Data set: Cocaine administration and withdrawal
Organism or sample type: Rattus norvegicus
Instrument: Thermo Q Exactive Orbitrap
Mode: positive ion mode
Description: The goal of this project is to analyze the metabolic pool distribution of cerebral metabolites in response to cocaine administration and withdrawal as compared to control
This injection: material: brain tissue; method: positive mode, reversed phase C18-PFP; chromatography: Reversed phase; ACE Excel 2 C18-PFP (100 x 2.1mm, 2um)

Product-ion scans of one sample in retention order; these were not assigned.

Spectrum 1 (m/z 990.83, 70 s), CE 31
810.54 (100), 727.44 (98), 501.60 (68), 486.78 (67), 899.20 (63), 966.19 (25), 971.96 (24), 768.53 (20)

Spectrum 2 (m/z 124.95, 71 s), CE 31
107.03 (100), 97.09 (52), 81.09 (22), 69.06 (19), 96.11 (18), 82.17 (17), 105.98 (16), 68.09 (14), 125.15 (11), 108.10 (9)

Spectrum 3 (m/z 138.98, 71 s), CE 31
121.11 (100), 83.13 (10), 95.10 (9), 81.09 (4), 111.16 (4), 93.14 (4), 110.23 (3)

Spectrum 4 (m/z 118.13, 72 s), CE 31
72.10 (100)

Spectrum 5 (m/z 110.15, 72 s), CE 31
93.02 (100), 67.17 (44), 81.07 (37), 83.14 (33), 82.21 (13), 68.19 (7), 110.12 (6), 95.12 (5), 55.18 (5), 91.30 (3)

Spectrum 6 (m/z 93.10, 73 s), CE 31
75.19 (100), 57.12 (7)

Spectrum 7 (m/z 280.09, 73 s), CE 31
262.12 (100)

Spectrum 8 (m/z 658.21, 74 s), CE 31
566.87 (100), 459.05 (85), 567.77 (72), 398.89 (58), 428.16 (53), 406.20 (51), 595.81 (41), 639.45 (36), 579.21 (36), 648.39 (33)

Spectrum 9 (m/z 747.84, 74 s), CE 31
730.24 (100), 528.43 (45), 728.87 (33), 361.11 (30), 585.13 (28), 367.31 (24), 423.09 (16), 429.85 (15), 597.50 (13), 662.89 (7)

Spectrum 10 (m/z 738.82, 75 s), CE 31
724.85 (100), 325.17 (69), 495.62 (58), 701.24 (51), 684.56 (41), 575.08 (32), 703.44 (29), 637.19 (28), 721.52 (28), 577.51 (25)

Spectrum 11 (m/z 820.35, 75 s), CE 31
738.44 (100), 410.23 (66), 647.33 (44), 730.07 (41), 515.68 (41), 572.47 (40), 657.92 (40), 482.44 (36), 309.15 (35), 499.07 (31)

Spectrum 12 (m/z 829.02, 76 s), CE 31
649.00 (100), 486.70 (86), 648.28 (50), 811.02 (46), 738.49 (33), 810.36 (28), 657.60 (23), 325.11 (15), 666.35 (13), 729.57 (12)

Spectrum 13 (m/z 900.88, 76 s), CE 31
654.70 (100), 566.41 (68), 810.42 (47), 457.71 (42), 450.29 (34), 758.18 (34), 808.95 (24)

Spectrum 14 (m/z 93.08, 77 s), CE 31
75.03 (100), 57.07 (11)

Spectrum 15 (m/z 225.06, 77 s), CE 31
208.03 (100)

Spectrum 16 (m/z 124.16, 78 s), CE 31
107.05 (100)

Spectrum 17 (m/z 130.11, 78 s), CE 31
84.07 (100)

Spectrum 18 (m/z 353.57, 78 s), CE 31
156.19 (100), 336.25 (69), 282.37 (64), 335.24 (62), 238.12 (51), 330.85 (39), 263.95 (27), 329.55 (21), 343.62 (21), 225.00 (18)

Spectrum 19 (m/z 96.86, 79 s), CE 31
69.08 (100), 79.15 (64), 55.08 (40), 67.99 (22), 97.11 (13), 67.15 (11), 80.29 (4), 69.85 (4)

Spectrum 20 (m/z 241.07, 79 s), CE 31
196.10 (100), 128.18 (27), 84.12 (20), 144.12 (13), 197.14 (10), 222.07 (6), 241.23 (5), 213.18 (5), 168.16 (5), 98.11 (4)

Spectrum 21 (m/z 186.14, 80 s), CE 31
169.06 (100), 140.13 (24), 168.02 (6), 170.06 (4)

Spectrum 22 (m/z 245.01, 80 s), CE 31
113.06 (100)

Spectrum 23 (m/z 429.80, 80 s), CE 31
186.16 (100), 341.15 (81), 413.17 (26), 353.18 (23), 342.16 (21), 169.17 (14), 358.51 (12), 371.21 (10), 370.21 (10), 162.10 (9)

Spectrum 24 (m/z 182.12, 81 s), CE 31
165.03 (100), 136.10 (19)

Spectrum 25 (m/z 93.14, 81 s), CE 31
75.05 (100), 57.08 (12)

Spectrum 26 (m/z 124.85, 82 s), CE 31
107.14 (100), 97.08 (19), 81.17 (11), 69.09 (9), 125.05 (9), 83.16 (7), 82.07 (7), 96.11 (6), 108.12 (6), 106.09 (5)

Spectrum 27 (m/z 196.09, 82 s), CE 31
178.03 (100), 196.05 (28), 179.06 (7), 164.01 (4)

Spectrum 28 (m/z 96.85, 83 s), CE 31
79.11 (100), 69.10 (86), 55.18 (37), 68.32 (19), 67.19 (7), 97.07 (6)

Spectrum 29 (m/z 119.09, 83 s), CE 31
101.16 (100), 100.44 (5), 72.15 (5)

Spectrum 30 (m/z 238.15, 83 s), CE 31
220.08 (100), 194.10 (24), 221.06 (11), 192.11 (9), 178.10 (5), 202.08 (3)
